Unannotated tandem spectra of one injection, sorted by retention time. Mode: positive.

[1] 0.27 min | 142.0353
(101.008, 28)|(101.975, 9)|
(111.006, 13)|(117.988, 7)|
(119.018, 7)|(120.033, 7)|
(123.998, 6)|(124.020, 14)|
(125.027, 6)|(126.024, 21)|
(137.034, 6)|(142.036, 100)

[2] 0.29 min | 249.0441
(118.088, 11)|(126.023, 6)|
(127.093, 6)|(129.004, 21)|
(130.002, 7)|(132.103, 7)|
(143.019, 14)|(144.019, 10)|
(145.021, 6)|(147.015, 19)|
(149.088, 5)|(152.072, 6)|
(158.998, 10)|(160.064, 7)|
(161.033, 13)|(171.062, 7)|
(173.030, 11)|(184.100, 8)|
(189.024, 22)|(190.025, 6)|
(198.112, 12)|(202.115, 7)|
(215.143, 8)|(216.129, 10)|
(220.123, 6)|(231.169, 6)|
(234.139, 8)|(249.043, 100)

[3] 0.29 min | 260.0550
(85.028, 2)|(96.044, 2)|
(114.067, 5)|(116.073, 3)|
(117.074, 2)|(143.073, 2)|
(146.059, 3)|(159.042, 2)|
(167.043, 3)|(168.090, 4)|
(171.154, 4)|(173.042, 5)|
(180.112, 4)|(184.058, 3)|
(185.039, 4)|(194.043, 2)|
(205.068, 2)|(219.008, 3)|
(219.038, 9)|(225.084, 3)|
(226.036, 2)|(227.074, 3)|
(233.051, 5)|(241.105, 4)|
(244.098, 3)|(257.082, 3)|
(258.107, 3)|(260.055, 100)

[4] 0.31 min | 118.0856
(83.048, 1)|(100.075, 14)|
(101.059, 28)|(102.063, 1)|
(118.086, 100)

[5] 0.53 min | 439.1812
(132.102, 14)|(137.048, 2)|
(231.086, 100)|(232.089, 10)

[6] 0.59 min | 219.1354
(84.025, 9)|(86.095, 68)|
(108.051, 8)|(116.979, 8)|
(128.957, 7)|(132.962, 8)|
(143.018, 9)|(148.060, 8)|
(150.931, 8)|(156.958, 10)|
(162.042, 8)|(163.055, 8)|
(173.124, 15)|(174.094, 17)|
(176.804, 11)|(186.998, 9)|
(187.992, 14)|(192.118, 8)|
(195.018, 8)|(200.129, 29)|
(201.132, 12)|(202.069, 8)|
(202.144, 8)|(204.988, 8)|
(209.052, 8)|(211.119, 13)|
(216.066, 8)|(219.138, 100)

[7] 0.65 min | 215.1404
(86.059, 4)|(115.054, 5)|
(118.090, 7)|(121.074, 12)|
(124.040, 8)|(127.061, 5)|
(128.033, 5)|(128.071, 5)|
(131.046, 5)|(135.001, 5)|
(148.036, 5)|(150.969, 11)|
(155.980, 8)|(160.093, 8)|
(170.096, 6)|(173.980, 10)|
(174.037, 5)|(179.079, 4)|
(182.113, 5)|(191.970, 11)|
(192.980, 6)|(193.012, 7)|
(193.031, 4)|(193.136, 5)|
(198.057, 6)|(199.151, 5)|
(213.126, 5)|(215.141, 100)

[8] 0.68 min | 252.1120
(120.078, 2)|(127.052, 6)|
(135.069, 7)|(136.061, 100)|
(137.014, 3)|(137.046, 11)|
(139.061, 3)|(144.068, 3)|
(145.102, 2)|(147.109, 3)|
(162.073, 2)|(168.069, 2)|
(187.114, 3)|(190.089, 3)|
(197.097, 2)|(204.084, 2)|
(205.090, 7)|(206.086, 3)|
(206.124, 3)|(209.990, 2)|
(212.003, 2)|(226.128, 4)|
(231.031, 3)|(233.120, 7)|
(233.155, 4)|(234.099, 4)|
(234.154, 2)|(252.112, 44)

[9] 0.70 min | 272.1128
(84.077, 9)|(111.043, 9)|
(115.050, 8)|(119.048, 12)|
(120.034, 9)|(130.085, 9)|
(132.103, 9)|(139.015, 8)|
(140.114, 11)|(146.056, 17)|
(148.111, 9)|(153.043, 11)|
(171.065, 9)|(191.079, 9)|
(210.128, 9)|(217.098, 10)|
(219.970, 9)|(226.074, 9)|
(226.147, 11)|(228.983, 9)|
(229.133, 16)|(231.063, 18)|
(233.066, 11)|(234.022, 9)|
(254.102, 15)|(270.099, 9)|
(270.154, 20)|(272.114, 100)

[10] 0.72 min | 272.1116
(84.077, 4)|(95.088, 5)|
(116.063, 6)|(119.042, 4)|
(131.082, 5)|(139.059, 5)|
(140.075, 6)|(159.075, 4)|
(162.079, 6)|(164.073, 6)|
(166.097, 5)|(177.105, 4)|
(185.049, 5)|(187.073, 4)|
(191.061, 6)|(192.062, 4)|
(195.114, 5)|(222.054, 5)|
(227.136, 5)|(229.059, 4)|
(232.125, 4)|(236.110, 6)|
(237.121, 6)|(242.095, 4)|
(253.078, 5)|(254.057, 5)|
(256.090, 9)|(272.113, 100)

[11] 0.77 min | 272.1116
(114.065, 11)|(116.070, 6)|
(118.089, 4)|(125.069, 8)|
(126.048, 4)|(134.053, 4)|
(134.099, 8)|(138.048, 8)|
(141.101, 4)|(153.036, 4)|
(159.150, 5)|(182.054, 7)|
(184.002, 4)|(184.112, 4)|
(196.074, 6)|(206.011, 5)|
(207.088, 5)|(225.052, 8)|
(225.125, 6)|(229.007, 5)|
(232.153, 5)|(244.100, 4)|
(253.103, 5)|(254.103, 11)|
(255.141, 9)|(256.081, 4)|
(270.111, 6)|(272.113, 100)

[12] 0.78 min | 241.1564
(97.026, 4)|(98.971, 4)|
(101.060, 5)|(122.026, 6)|
(127.048, 6)|(137.082, 4)|
(140.000, 4)|(140.030, 6)|
(141.024, 6)|(161.056, 4)|
(162.059, 12)|(180.032, 5)|
(180.980, 5)|(182.138, 4)|
(190.019, 5)|(194.082, 4)|
(195.077, 6)|(196.098, 5)|
(202.074, 5)|(206.043, 8)|
(208.982, 5)|(215.057, 4)|
(223.075, 7)|(223.149, 5)|
(224.063, 4)|(229.041, 6)|
(231.112, 6)|(241.155, 100)

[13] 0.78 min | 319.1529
(133.065, 57)|(143.121, 39)|
(156.066, 50)|(158.081, 47)|
(171.116, 47)|(175.028, 36)|
(185.091, 67)|(185.128, 58)|
(201.070, 59)|(201.126, 53)|
(210.099, 42)|(211.106, 77)|
(240.162, 36)|(248.165, 48)|
(255.043, 36)|(257.112, 40)|
(260.105, 46)|(261.121, 40)|
(262.081, 45)|(262.129, 37)|
(269.150, 35)|(284.117, 36)|
(299.114, 34)|(313.075, 42)|
(317.107, 45)|(317.133, 73)|
(317.170, 100)|(317.228, 54)

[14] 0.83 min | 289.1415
(86.095, 11)|(116.070, 10)|
(125.029, 7)|(128.111, 7)|
(129.105, 8)|(140.104, 12)|
(144.100, 7)|(154.076, 8)|
(156.133, 10)|(157.133, 11)|
(158.119, 8)|(170.038, 9)|
(171.147, 9)|(173.095, 10)|
(190.109, 8)|(191.080, 11)|
(193.094, 8)|(199.148, 9)|
(205.102, 12)|(211.109, 11)|
(217.094, 14)|(235.110, 14)|
(238.884, 7)|(245.108, 7)|
(246.001, 7)|(270.102, 11)|
(272.074, 7)|(289.143, 100)

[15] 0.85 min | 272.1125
(95.054, 9)|(111.049, 8)|
(116.070, 12)|(122.063, 11)|
(127.055, 7)|(134.084, 6)|
(148.114, 7)|(160.076, 6)|
(161.074, 8)|(171.072, 6)|
(177.099, 10)|(180.072, 9)|
(180.094, 6)|(187.002, 6)|
(189.113, 7)|(192.146, 8)|
(193.103, 7)|(196.131, 7)|
(199.153, 10)|(208.098, 7)|
(212.097, 9)|(221.058, 6)|
(233.113, 8)|(236.054, 6)|
(245.141, 7)|(262.059, 8)|
(270.108, 7)|(272.110, 100)

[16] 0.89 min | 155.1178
(80.882, 6)|(97.026, 3)|
(98.059, 5)|(107.057, 3)|
(111.983, 9)|(112.953, 3)|
(121.066, 4)|(129.992, 7)|
(130.961, 4)|(131.975, 3)|
(132.958, 19)|(136.037, 2)|
(137.037, 4)|(137.073, 7)|
(138.009, 3)|(138.059, 3)|
(139.101, 4)|(140.045, 4)|
(140.109, 7)|(142.933, 5)|
(142.954, 7)|(150.970, 4)|
(155.117, 100)

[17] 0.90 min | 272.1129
(86.095, 5)|(112.995, 6)|
(114.061, 5)|(116.076, 6)|
(126.070, 6)|(132.957, 5)|
(136.084, 12)|(137.047, 7)|
(141.057, 5)|(173.090, 5)|
(183.095, 6)|(185.065, 6)|
(186.049, 7)|(197.096, 6)|
(203.083, 5)|(205.044, 6)|
(226.115, 9)|(226.154, 6)|
(227.140, 5)|(233.012, 6)|
(239.110, 6)|(243.019, 11)|
(251.052, 7)|(252.132, 7)|
(255.071, 6)|(255.119, 5)|
(257.107, 6)|(272.113, 100)

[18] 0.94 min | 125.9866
(84.958, 100)|(99.001, 10)|
(110.024, 11)

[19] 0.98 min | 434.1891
(115.034, 3)|(128.053, 2)|
(137.048, 7)|(151.084, 3)|
(158.057, 3)|(165.024, 3)|
(166.083, 5)|(169.094, 6)|
(181.095, 3)|(201.068, 4)|
(201.133, 4)|(203.048, 3)|
(232.141, 4)|(240.172, 3)|
(272.113, 3)|(272.144, 3)|
(344.187, 5)|(345.189, 3)|
(347.155, 3)|(392.182, 6)|
(405.004, 3)|(414.201, 3)|
(416.177, 4)|(431.214, 3)|
(432.152, 6)|(432.221, 6)|
(432.266, 3)|(434.190, 100)

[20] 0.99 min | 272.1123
(84.039, 7)|(112.080, 4)|
(121.061, 5)|(128.065, 4)|
(136.061, 9)|(138.054, 8)|
(140.051, 5)|(140.093, 9)|
(141.098, 9)|(146.057, 5)|
(151.085, 5)|(153.065, 5)|
(163.063, 7)|(163.093, 7)|
(167.067, 5)|(169.149, 5)|
(171.080, 5)|(179.034, 6)|
(181.055, 5)|(187.181, 6)|
(191.031, 4)|(195.092, 7)|
(199.149, 7)|(219.966, 5)|
(238.068, 5)|(252.170, 5)|
(255.128, 7)|(272.113, 100)

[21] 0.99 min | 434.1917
(86.095, 6)|(127.086, 7)|
(137.050, 3)|(156.076, 4)|
(166.087, 5)|(168.076, 4)|
(169.099, 10)|(173.092, 4)|
(183.155, 5)|(201.072, 7)|
(214.112, 3)|(218.100, 4)|
(220.059, 5)|(222.163, 5)|
(225.131, 3)|(244.951, 4)|
(257.198, 4)|(272.112, 10)|
(278.034, 4)|(305.095, 4)|
(323.159, 4)|(344.182, 4)|
(374.167, 5)|(392.174, 4)|
(432.098, 4)|(432.163, 9)|
(432.216, 7)|(434.190, 100)

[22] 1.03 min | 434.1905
(87.049, 4)|(98.955, 4)|
(127.084, 7)|(137.042, 7)|
(146.025, 4)|(169.100, 8)|
(182.128, 5)|(183.112, 5)|
(201.070, 11)|(211.114, 4)|
(230.007, 4)|(237.026, 4)|
(254.132, 7)|(261.029, 4)|
(266.102, 5)|(272.110, 5)|
(288.180, 4)|(289.170, 4)|
(323.154, 4)|(324.136, 4)|
(351.226, 4)|(374.176, 6)|
(389.163, 5)|(392.178, 8)|
(416.175, 4)|(432.217, 11)|
(432.264, 5)|(434.190, 100)

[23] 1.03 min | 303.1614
(111.056, 100)|(113.057, 69)|
(114.073, 47)|(120.921, 68)|
(137.018, 43)|(137.049, 57)|
(154.101, 50)|(159.078, 65)|
(160.071, 51)|(169.097, 65)|
(171.115, 45)|(175.110, 74)|
(185.088, 46)|(187.085, 45)|
(189.126, 49)|(196.113, 49)|
(212.005, 49)|(221.130, 47)|
(225.123, 50)|(226.111, 46)|
(228.132, 55)|(247.053, 46)|
(255.147, 43)|(261.026, 43)|
(270.768, 45)|(277.199, 58)|
(285.141, 82)|(286.126, 57)

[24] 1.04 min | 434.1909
(126.970, 3)|(127.087, 9)|
(137.041, 4)|(141.101, 5)|
(148.064, 5)|(152.054, 4)|
(168.116, 4)|(169.100, 4)|
(171.174, 3)|(184.228, 3)|
(191.121, 3)|(201.095, 3)|
(231.138, 6)|(234.123, 3)|
(266.107, 3)|(267.071, 3)|
(269.099, 4)|(272.110, 7)|
(273.120, 4)|(280.105, 3)|
(289.171, 5)|(333.655, 4)|
(374.170, 5)|(408.069, 4)|
(416.152, 4)|(417.174, 3)|
(432.226, 6)|(434.189, 100)

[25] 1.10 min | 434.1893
(88.097, 4)|(127.086, 8)|
(137.045, 26)|(146.029, 7)|
(169.100, 5)|(173.092, 5)|
(174.151, 4)|(201.071, 14)|
(213.162, 7)|(214.107, 4)|
(215.188, 6)|(231.133, 7)|
(232.057, 5)|(232.111, 5)|
(249.062, 4)|(257.197, 5)|
(269.088, 5)|(272.120, 5)|
(290.060, 4)|(301.183, 4)|
(344.180, 4)|(353.209, 4)|
(392.180, 9)|(397.096, 6)|
(409.090, 5)|(416.173, 6)|
(417.157, 5)|(434.190, 100)

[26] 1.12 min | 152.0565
(86.942, 11)|(105.067, 14)|
(124.076, 16)|(128.986, 11)|
(134.065, 21)|(134.938, 12)|
(135.030, 9)|(136.011, 8)|
(140.959, 14)|(142.951, 11)|
(148.040, 18)|(152.057, 100)

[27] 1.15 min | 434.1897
(127.092, 6)|(137.045, 9)|
(169.099, 10)|(183.114, 3)|
(198.160, 5)|(201.070, 7)|
(202.182, 2)|(204.086, 3)|
(215.073, 3)|(219.064, 3)|
(231.137, 3)|(244.190, 3)|
(252.047, 3)|(269.089, 6)|
(272.005, 2)|(272.115, 3)|
(299.064, 3)|(306.134, 3)|
(308.211, 3)|(323.163, 12)|
(347.193, 4)|(368.230, 3)|
(392.188, 5)|(400.168, 3)|
(415.148, 3)|(416.185, 5)|
(432.212, 5)|(434.189, 100)

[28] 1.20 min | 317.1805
(86.095, 73)|(96.045, 36)|
(97.026, 47)|(117.076, 47)|
(122.062, 68)|(126.054, 40)|
(143.132, 53)|(147.074, 59)|
(153.054, 35)|(157.134, 44)|
(168.069, 100)|(170.085, 44)|
(175.103, 36)|(185.130, 49)|
(210.078, 39)|(211.150, 40)|
(213.161, 40)|(227.070, 42)|
(248.029, 37)|(252.093, 46)|
(261.122, 71)|(264.087, 40)|
(269.153, 36)|(283.164, 54)|
(289.185, 39)|(305.109, 51)|
(305.139, 67)|(315.181, 52)

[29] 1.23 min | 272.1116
(84.083, 5)|(88.038, 5)|
(120.077, 5)|(126.033, 5)|
(127.086, 7)|(128.067, 5)|
(137.066, 10)|(140.088, 10)|
(142.125, 5)|(147.110, 5)|
(155.081, 7)|(155.123, 6)|
(156.077, 5)|(162.055, 5)|
(163.090, 7)|(170.996, 6)|
(173.091, 6)|(191.121, 11)|
(202.097, 9)|(208.003, 5)|
(218.084, 5)|(226.072, 10)|
(230.128, 5)|(249.065, 8)|
(253.075, 7)|(257.074, 6)|
(258.051, 7)|(272.113, 100)

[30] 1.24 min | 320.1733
(86.094, 13)|(98.058, 8)|
(114.077, 9)|(129.110, 15)|
(141.110, 8)|(157.136, 7)|
(175.119, 8)|(185.129, 10)|
(201.124, 13)|(218.134, 13)|
(229.117, 10)|(229.225, 8)|
(261.123, 49)|(266.061, 9)|
(267.112, 8)|(267.142, 9)|
(269.995, 10)|(275.036, 8)|
(276.164, 9)|(280.069, 8)|
(282.023, 8)|(287.142, 8)|
(293.163, 9)|(304.142, 11)|
(315.050, 10)|(318.164, 10)|
(318.204, 8)|(320.176, 100)

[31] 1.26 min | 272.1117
(84.086, 5)|(104.066, 7)|
(108.043, 4)|(116.068, 4)|
(129.101, 7)|(140.071, 4)|
(148.050, 4)|(158.038, 4)|
(159.032, 9)|(160.073, 4)|
(174.957, 4)|(177.058, 6)|
(177.101, 5)|(184.023, 5)|
(184.075, 4)|(189.131, 4)|
(226.077, 6)|(228.095, 7)|
(245.122, 5)|(248.142, 5)|
(250.119, 4)|(254.102, 4)|
(255.139, 5)|(256.078, 7)|
(257.109, 6)|(264.150, 8)|
(270.176, 5)|(272.110, 100)

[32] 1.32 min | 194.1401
(84.078, 16)|(86.095, 100)|
(97.098, 16)|(116.069, 18)|
(116.963, 20)|(116.992, 16)|
(121.017, 18)|(123.048, 18)|
(127.149, 23)|(132.955, 32)|
(142.071, 21)|(144.077, 21)|
(150.968, 38)|(157.031, 19)|
(159.064, 19)|(164.040, 19)|
(167.099, 19)|(170.006, 19)|
(170.095, 16)|(171.990, 28)|
(173.032, 23)|(175.117, 42)|
(176.080, 15)|(177.073, 23)|
(177.109, 30)|(186.126, 23)|
(191.041, 21)|(192.130, 25)

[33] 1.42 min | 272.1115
(81.024, 8)|(86.095, 8)|
(110.064, 9)|(130.122, 7)|
(141.104, 10)|(143.026, 9)|
(150.094, 9)|(157.138, 9)|
(159.029, 14)|(163.072, 8)|
(168.062, 14)|(173.060, 9)|
(179.034, 8)|(190.994, 7)|
(192.068, 7)|(193.096, 7)|
(199.164, 8)|(202.071, 9)|
(204.044, 8)|(211.080, 11)|
(211.204, 8)|(225.130, 8)|
(233.093, 7)|(239.089, 11)|
(253.161, 9)|(254.108, 13)|
(257.181, 8)|(272.113, 100)

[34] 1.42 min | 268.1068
(86.102, 8)|(112.028, 5)|
(120.045, 22)|(120.078, 20)|
(131.055, 8)|(135.029, 17)|
(136.073, 6)|(139.104, 6)|
(140.086, 5)|(141.070, 9)|
(150.096, 8)|(152.057, 100)|
(153.057, 14)|(155.081, 5)|
(165.101, 7)|(171.094, 5)|
(176.997, 5)|(187.092, 6)|
(190.998, 8)|(191.082, 7)|
(195.005, 8)|(201.006, 5)|
(204.088, 8)|(207.113, 6)|
(224.000, 5)|(227.116, 7)|
(249.138, 6)|(251.137, 10)

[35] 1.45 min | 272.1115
(84.082, 5)|(86.097, 4)|
(87.097, 4)|(89.064, 4)|
(123.053, 4)|(123.093, 4)|
(124.990, 3)|(127.034, 5)|
(128.106, 4)|(130.086, 6)|
(136.078, 4)|(140.079, 4)|
(141.068, 4)|(145.048, 3)|
(156.022, 3)|(163.038, 4)|
(165.105, 4)|(167.096, 5)|
(185.132, 10)|(191.037, 4)|
(194.056, 3)|(197.135, 5)|
(217.995, 4)|(225.130, 4)|
(233.003, 4)|(253.094, 6)|
(253.123, 3)|(272.113, 100)

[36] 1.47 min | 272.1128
(87.055, 5)|(123.092, 7)|
(128.081, 8)|(130.085, 6)|
(134.034, 5)|(136.077, 5)|
(137.047, 5)|(140.080, 5)|
(157.132, 9)|(163.040, 5)|
(172.095, 8)|(175.144, 5)|
(176.102, 5)|(177.098, 6)|
(180.077, 8)|(180.114, 5)|
(192.067, 7)|(193.051, 13)|
(201.036, 5)|(207.116, 5)|
(218.047, 6)|(233.114, 5)|
(256.147, 6)|(257.066, 7)|
(257.110, 7)|(264.159, 5)|
(265.158, 5)|(272.112, 100)

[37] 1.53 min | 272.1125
(84.080, 7)|(112.075, 9)|
(114.070, 4)|(116.070, 7)|
(131.030, 4)|(132.045, 4)|
(140.084, 4)|(148.083, 4)|
(156.079, 4)|(157.129, 7)|
(160.072, 4)|(161.073, 4)|
(175.125, 4)|(188.051, 4)|
(203.100, 4)|(208.106, 4)|
(210.087, 5)|(213.120, 5)|
(224.098, 4)|(224.131, 4)|
(231.069, 4)|(240.145, 4)|
(243.085, 5)|(253.111, 4)|
(254.064, 4)|(255.133, 5)|
(270.158, 9)|(272.111, 100)

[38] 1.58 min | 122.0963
(89.935, 5)|(98.976, 3)|
(105.069, 100)|(106.071, 3)|
(106.964, 4)|(116.985, 4)|
(122.095, 71)

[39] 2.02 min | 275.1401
(84.079, 7)|(86.093, 12)|
(111.091, 20)|(119.048, 4)|
(120.080, 12)|(123.042, 7)|
(130.087, 5)|(140.078, 4)|
(141.045, 4)|(142.067, 5)|
(144.078, 4)|(146.062, 5)|
(156.077, 6)|(165.057, 4)|
(168.079, 5)|(175.117, 5)|
(179.117, 8)|(188.068, 4)|
(189.077, 5)|(211.095, 5)|
(228.136, 21)|(245.153, 5)|
(256.173, 5)|(258.125, 4)|
(259.117, 5)|(268.058, 4)|
(273.180, 9)|(275.140, 100)

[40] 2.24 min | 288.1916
(84.079, 37)|(86.095, 100)|
(96.049, 14)|(105.068, 54)|
(110.070, 15)|(116.069, 85)|
(118.085, 21)|(120.079, 25)|
(129.102, 53)|(130.088, 19)|
(143.117, 54)|(146.068, 22)|
(157.096, 42)|(171.116, 49)|
(175.120, 26)|(185.098, 13)|
(201.124, 21)|(214.109, 14)|
(215.139, 19)|(225.119, 22)|
(237.157, 15)|(260.202, 21)|
(267.163, 16)|(273.092, 13)|
(281.133, 13)|(286.135, 14)|
(286.163, 30)|(288.188, 78)

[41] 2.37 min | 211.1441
(97.074, 9)|(114.065, 4)|
(148.080, 5)|(150.049, 4)|
(153.064, 4)|(155.099, 4)|
(160.098, 6)|(163.137, 4)|
(165.083, 4)|(165.107, 7)|
(166.048, 5)|(166.120, 7)|
(167.073, 5)|(168.081, 4)|
(175.122, 5)|(180.122, 5)|
(181.110, 7)|(184.111, 5)|
(187.135, 7)|(189.044, 4)|
(190.127, 5)|(192.069, 8)|
(193.095, 10)|(193.800, 4)|
(198.079, 4)|(202.066, 5)|
(204.809, 5)|(211.145, 100)

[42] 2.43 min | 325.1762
(84.081, 5)|(86.095, 8)|
(102.054, 4)|(110.068, 4)|
(112.075, 3)|(114.065, 3)|
(116.070, 6)|(129.100, 5)|
(147.112, 3)|(155.118, 3)|
(161.107, 6)|(165.087, 3)|
(180.065, 5)|(189.097, 3)|
(201.120, 5)|(207.112, 4)|
(211.143, 7)|(225.124, 9)|
(226.134, 4)|(277.091, 4)|
(292.131, 4)|(294.170, 3)|
(305.684, 3)|(306.177, 4)|
(308.161, 3)|(323.125, 4)|
(323.172, 7)|(325.178, 100)

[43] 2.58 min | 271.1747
(84.082, 4)|(86.096, 4)|
(107.049, 25)|(112.112, 5)|
(113.113, 2)|(129.140, 6)|
(147.040, 3)|(149.060, 5)|
(150.068, 16)|(155.119, 10)|
(159.114, 3)|(163.074, 4)|
(165.092, 20)|(166.095, 3)|
(189.132, 12)|(191.070, 100)|
(192.073, 14)|(202.141, 3)|
(206.119, 5)|(212.174, 2)|
(227.119, 2)|(229.202, 12)|
(230.205, 5)|(250.169, 7)|
(252.149, 2)|(271.174, 33)

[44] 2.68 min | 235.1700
(86.094, 23)|(94.067, 11)|
(103.051, 11)|(105.071, 12)|
(108.050, 12)|(116.078, 15)|
(121.098, 17)|(125.097, 13)|
(133.066, 35)|(134.073, 14)|
(145.063, 17)|(147.113, 26)|
(155.066, 16)|(161.066, 20)|
(167.111, 13)|(175.158, 19)|
(176.085, 16)|(189.055, 19)|
(193.046, 13)|(195.914, 17)|
(197.110, 12)|(204.111, 12)|
(208.099, 11)|(211.173, 11)|
(217.161, 15)|(218.160, 22)|
(228.768, 13)|(235.171, 100)

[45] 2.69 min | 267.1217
(86.095, 3)|(107.047, 2)|
(108.085, 2)|(110.071, 2)|
(112.114, 2)|(121.065, 2)|
(124.078, 2)|(129.105, 1)|
(147.043, 3)|(149.059, 2)|
(150.068, 2)|(156.079, 2)|
(177.091, 3)|(194.088, 1)|
(197.071, 2)|(197.130, 1)|
(207.869, 1)|(218.111, 2)|
(220.136, 3)|(227.067, 1)|
(233.112, 2)|(237.112, 2)|
(239.106, 2)|(245.188, 1)|
(248.130, 2)|(249.112, 4)|
(251.110, 2)|(267.122, 100)

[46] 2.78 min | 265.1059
(84.076, 4)|(97.064, 4)|
(114.068, 6)|(114.123, 4)|
(120.079, 12)|(134.063, 4)|
(140.082, 4)|(141.061, 4)|
(160.123, 4)|(165.113, 4)|
(166.086, 9)|(166.131, 5)|
(175.125, 4)|(178.098, 4)|
(200.079, 5)|(202.089, 5)|
(203.156, 5)|(213.045, 4)|
(223.118, 4)|(229.089, 4)|
(244.084, 4)|(246.141, 4)|
(248.812, 4)|(253.083, 4)|
(255.141, 4)|(260.806, 4)|
(263.125, 4)|(265.106, 100)

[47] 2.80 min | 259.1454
(88.075, 3)|(110.073, 4)|
(111.092, 6)|(116.054, 5)|
(116.071, 6)|(120.079, 3)|
(121.101, 3)|(126.069, 3)|
(127.056, 3)|(153.101, 3)|
(162.109, 3)|(165.091, 6)|
(169.127, 3)|(170.057, 3)|
(189.109, 3)|(199.124, 3)|
(201.109, 3)|(215.097, 3)|
(215.138, 3)|(217.142, 4)|
(223.130, 3)|(225.112, 6)|
(230.124, 3)|(234.138, 3)|
(236.124, 3)|(241.128, 3)|
(251.134, 3)|(259.146, 100)

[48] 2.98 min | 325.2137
(86.092, 4)|(116.067, 6)|
(124.078, 3)|(130.069, 3)|
(147.074, 3)|(167.078, 4)|
(179.124, 3)|(182.083, 4)|
(195.110, 3)|(202.132, 3)|
(211.144, 8)|(213.075, 3)|
(213.196, 3)|(224.167, 3)|
(225.161, 11)|(232.087, 3)|
(262.124, 3)|(263.159, 3)|
(270.161, 3)|(285.127, 3)|
(295.157, 3)|(303.073, 3)|
(307.127, 4)|(323.140, 8)|
(323.178, 3)|(323.215, 4)|
(323.245, 3)|(325.214, 100)

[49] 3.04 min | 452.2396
(84.079, 11)|(86.094, 32)|
(100.075, 16)|(120.078, 15)|
(129.104, 16)|(136.091, 11)|
(140.070, 16)|(146.082, 89)|
(148.081, 11)|(166.085, 10)|
(167.103, 15)|(209.093, 14)|
(213.162, 18)|(259.167, 53)|
(271.095, 17)|(277.138, 10)|
(281.124, 11)|(287.160, 81)|
(371.225, 14)|(392.112, 12)|
(434.152, 13)|(436.213, 12)|
(449.278, 12)|(449.695, 14)|
(449.723, 13)|(450.172, 18)|
(450.245, 37)|(452.240, 100)

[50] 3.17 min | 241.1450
(83.085, 10)|(84.922, 11)|
(86.058, 9)|(97.065, 18)|
(110.071, 10)|(129.055, 18)|
(129.083, 19)|(131.060, 10)|
(132.081, 10)|(135.083, 11)|
(146.092, 10)|(150.094, 19)|
(154.111, 10)|(157.086, 24)|
(167.069, 11)|(175.987, 10)|
(179.142, 22)|(180.101, 10)|
(187.007, 12)|(187.152, 10)|
(195.147, 22)|(201.142, 14)|
(214.092, 15)|(217.136, 10)|
(220.088, 17)|(220.131, 11)|
(229.108, 21)|(241.148, 100)

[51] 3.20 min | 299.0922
(107.047, 19)|(119.082, 6)|
(120.080, 9)|(128.062, 5)|
(139.113, 6)|(159.095, 6)|
(179.031, 15)|(186.122, 5)|
(193.051, 20)|(195.107, 4)|
(198.126, 5)|(217.093, 5)|
(217.131, 4)|(219.136, 5)|
(224.957, 5)|(225.136, 6)|
(250.172, 5)|(257.157, 7)|
(258.060, 4)|(267.095, 7)|
(276.112, 6)|(278.201, 4)|
(279.221, 5)|(289.172, 5)|
(297.136, 6)|(297.171, 5)|
(297.201, 8)|(299.092, 100)

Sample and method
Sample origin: Mus musculus
Instrument: maXis
Preparation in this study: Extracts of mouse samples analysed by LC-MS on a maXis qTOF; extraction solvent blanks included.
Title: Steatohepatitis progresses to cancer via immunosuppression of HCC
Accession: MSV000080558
